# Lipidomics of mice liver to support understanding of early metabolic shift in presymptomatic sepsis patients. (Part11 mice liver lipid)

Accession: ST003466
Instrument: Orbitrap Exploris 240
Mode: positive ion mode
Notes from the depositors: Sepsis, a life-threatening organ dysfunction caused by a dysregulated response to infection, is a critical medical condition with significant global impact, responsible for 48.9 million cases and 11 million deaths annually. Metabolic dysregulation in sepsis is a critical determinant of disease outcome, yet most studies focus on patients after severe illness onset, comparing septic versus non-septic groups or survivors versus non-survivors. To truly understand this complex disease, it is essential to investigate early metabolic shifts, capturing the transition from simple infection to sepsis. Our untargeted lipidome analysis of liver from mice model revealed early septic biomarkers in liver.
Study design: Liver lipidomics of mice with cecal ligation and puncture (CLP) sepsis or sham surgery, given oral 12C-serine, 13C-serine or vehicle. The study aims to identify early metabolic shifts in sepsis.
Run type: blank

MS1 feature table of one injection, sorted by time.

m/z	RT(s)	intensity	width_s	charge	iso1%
750.850	805	2.0e5	6	-	-
1032.568	805	2.0e5	6	-	-
1271.440	805	1.9e5	5	-	-
1299.708	805	1.8e5	5	2	126
1285.448	805	1.7e5	6	2	140
1126.334	805	1.4e5	3	-	-
883.153	805	1.4e5	4	-	-
872.482	806	2.1e5	5	2	116
1055.783	806	1.9e5	6	-	-
742.414	806	1.9e5	5	-	-
1285.198	806	1.8e5	5	2	174
1300.460	806	1.7e5	5	-	-
1315.222	806	1.1e5	5	-	-
549.415	806	9.4e4	9	-	-
1043.375	807	2.1e5	5	-	-
892.164	807	2.1e5	7	-	-
1328.980	807	2.0e5	5	2	99
1067.392	807	1.9e5	5	-	-
882.325	807	1.5e5	5	3	137
475.415	807	1.5e5	14	-	-
224.956	807	1.4e5	175	-	-
1314.970	807	1.4e5	6	-	-
818.599	807	1.4e5	8	-	-
759.284	807	1.4e5	5	-	-
688.520	807	1.0e5	5	-	-
1054.982	807	1.9e5	5	-	-
783.730	807	1.9e5	5	-	-
1089.807	807	1.5e5	5	-	-
873.151	807	1.5e5	4	-	-
1358.502	807	1.2e5	5	-	-
1090.610	808	2.1e5	4	-	-
891.998	808	2.0e5	5	3	101
1299.960	808	1.8e5	7	-	-
1090.810	808	1.7e5	4	-	-
901.505	808	1.7e5	3	3	121
784.016	808	1.6e5	3	-	-
1372.762	808	1.5e5	4	-	-
1102.419	808	1.5e5	3	-	-
1314.722	808	1.4e5	5	-	-
1328.730	808	1.1e5	3	2	197
690.500	808	9.8e4	17	-	-
236.168	808	9.5e4	14	-	-
940.367	809	2.1e5	5	3	102
1079.000	809	2.0e5	5	-	-
1101.617	809	2.0e5	4	-	-
921.017	809	2.0e5	4	3	92
1358.001	809	1.9e5	3	-	-
1078.198	809	1.7e5	4	1	90
1343.491	809	1.7e5	4	2	163
1372.513	809	1.4e5	5	2	110
930.860	809	1.4e5	4	3	109
1102.218	809	1.2e5	4	-	-
369.429	809	1.2e5	7	-	-
779.246	809	1.1e5	11	-	-
921.518	809	1.1e5	3	-	-
486.867	809	1.0e5	53	-	-
1101.414	809	9.6e4	4	-	-
817.041	809	1.8e5	3	-	-
800.597	809	1.8e5	5	-	-
1113.226	809	1.8e5	5	-	-
1113.626	809	1.8e5	5	-	-
809.037	809	1.7e5	4	-	-
911.179	809	1.6e5	3	3	163
800.312	809	1.6e5	3	-	-
758.710	809	1.6e5	5	-	-
882.158	809	1.5e5	5	2	143
800.456	809	1.4e5	5	-	-
1387.274	809	1.3e5	3	2	91
1020.844	809	1.1e5	22	-	-
816.896	809	1.0e5	5	-	-
226.891	809	9.9e4	53	-	-
731.536	809	9.5e4	22	-	-
413.266	809	9.3e4	7	-	-
636.479	809	8.6e4	16	-	-
406.121	809	8.4e4	12	-	-
1125.235	810	2.0e5	3	-	-
825.330	810	2.0e5	4	-	-
1113.825	810	1.9e5	3	-	-
911.345	810	1.7e5	6	-	-
931.026	810	1.7e5	5	-	-
960.048	810	1.6e5	3	-	-
808.751	810	1.5e5	3	-	-
1136.440	810	1.5e5	5	-	-
808.603	810	1.5e5	6	-	-
553.408	810	1.4e5	11	-	-
1159.659	810	1.4e5	3	-	-
1387.023	810	1.1e5	3	2	103
1148.850	810	1.1e5	4	-	-
550.510	810	1.0e5	11	-	-
1148.449	811	2.0e5	4	-	-
950.040	811	1.6e5	3	-	-
614.409	811	1.6e5	17	1	42
817.183	811	1.6e5	3	-	-
940.535	811	1.5e5	5	3	98
1137.043	811	1.4e5	5	-	-
1171.666	811	1.3e5	5	-	-
1113.026	811	1.3e5	3	-	-
979.060	811	1.2e5	5	3	123
825.189	811	1.2e5	4	-	-
419.316	811	1.2e5	9	-	-
1430.805	811	1.1e5	3	-	-
984.723	811	1.1e5	12	-	-
710.160	811	9.8e4	3	-	-
970.738	811	9.4e4	7	-	-
797.929	811	9.3e4	10	-	-
1072.302	811	6.9e4	4	-	-
1183.277	811	1.8e5	4	-	-
1160.059	811	1.6e5	4	-	-
959.882	811	1.6e5	4	-	-
978.895	811	1.5e5	3	2	103
969.386	811	1.4e5	5	3	148
825.615	811	1.3e5	5	-	-
969.220	811	1.2e5	3	3	191
1194.887	811	1.1e5	4	-	-
841.771	811	1.1e5	3	-	-
724.419	811	1.0e5	3	-	-
714.587	811	9.5e4	10	-	-
830.609	811	8.4e4	11	-	-
1171.466	812	1.9e5	3	-	-
842.059	812	1.4e5	4	-	-
1160.261	812	1.4e5	3	-	-
998.407	812	1.4e5	3	-	-
1171.265	812	1.3e5	4	-	-
936.749	812	1.3e5	39	-	-
738.929	812	1.3e5	5	-	-
760.570	812	1.1e5	5	-	-
1474.338	812	1.0e5	4	-	-
988.731	812	9.9e4	4	2	158
993.815	812	6.8e4	31	-	-
793.581	812	6.7e4	3	-	-
672.490	812	5.5e4	7	-	-
1206.292	813	1.8e5	4	-	-
1229.509	813	1.7e5	4	-	-
978.760	813	1.6e5	18	-	-
1194.683	813	1.4e5	3	-	-
1194.483	813	1.4e5	3	-	-
959.712	813	1.2e5	5	-	-
1008.248	813	1.2e5	4	-	-
833.767	813	1.1e5	3	-	-
1171.870	813	9.9e4	3	-	-
866.933	813	9.8e4	3	-	-
1206.091	813	8.9e4	4	-	-
825.475	813	8.8e4	4	-	-
531.477	813	7.6e4	7	-	-
1194.283	813	7.4e4	4	-	-
776.473	813	6.0e4	39	-	-
553.459	813	1.4e5	9	-	-
1046.945	813	1.3e5	5	-	-
1183.076	813	1.3e5	5	-	-
988.902	813	1.3e5	4	3	124
1218.301	813	1.2e5	3	-	-
768.199	813	1.2e5	4	-	-
858.498	813	1.1e5	3	-	-
1018.256	813	1.0e5	5	-	-
832.505	813	9.3e4	4	-	-
730.534	813	8.5e4	27	-	-
836.621	813	7.9e4	7	-	-
520.436	813	7.4e4	16	-	-
777.575	813	5.8e4	7	-	-
1027.763	814	1.7e5	4	-	-
967.319	814	1.6e5	3	1	81
966.316	814	1.6e5	3	-	-
1229.709	814	1.3e5	3	-	-
757.557	814	1.0e5	4	-	-
733.545	814	1.0e5	9	-	-
1241.318	814	9.8e4	3	-	-
858.640	814	8.7e4	3	-	-
1217.900	814	8.6e4	5	-	-
380.337	814	6.9e4	139	-	-
286.927	814	5.8e4	6	-	-
1056.784	814	1.4e5	3	-	-
982.258	814	9.7e4	3	-	-
797.093	814	9.5e4	3	-	-
712.608	814	8.0e4	6	-	-
908.247	814	7.8e4	3	-	-
701.859	814	6.9e4	5	-	-
372.102	814	5.0e4	5	-	-
979.763	815	1.2e5	14	-	-
774.564	815	1.0e5	7	-	-
789.715	815	9.2e4	3	-	-
849.518	815	8.6e4	84	-	-
585.444	815	7.6e4	15	-	-
362.866	815	7.2e4	43	-	-
485.388	815	5.5e4	14	-	-
600.519	815	5.4e4	23	-	-
941.705	816	1.8e5	3	-	-
796.631	816	8.9e4	3	-	-
834.619	816	6.9e4	7	-	-
1299.159	816	6.0e4	5	-	-
402.902	816	5.8e4	6	-	-
1013.751	816	5.8e4	5	-	-
937.571	816	5.7e4	5	-	-
1203.389	816	1.4e5	3	1	101
1202.389	816	1.1e5	3	-	-
789.579	816	1.0e5	11	-	-
1034.677	816	9.0e4	26	1	65
1175.352	816	8.0e4	3	-	-
687.202	816	7.2e4	44	-	-
702.214	816	5.6e4	26	-	-
914.347	816	5.3e4	11	-	-
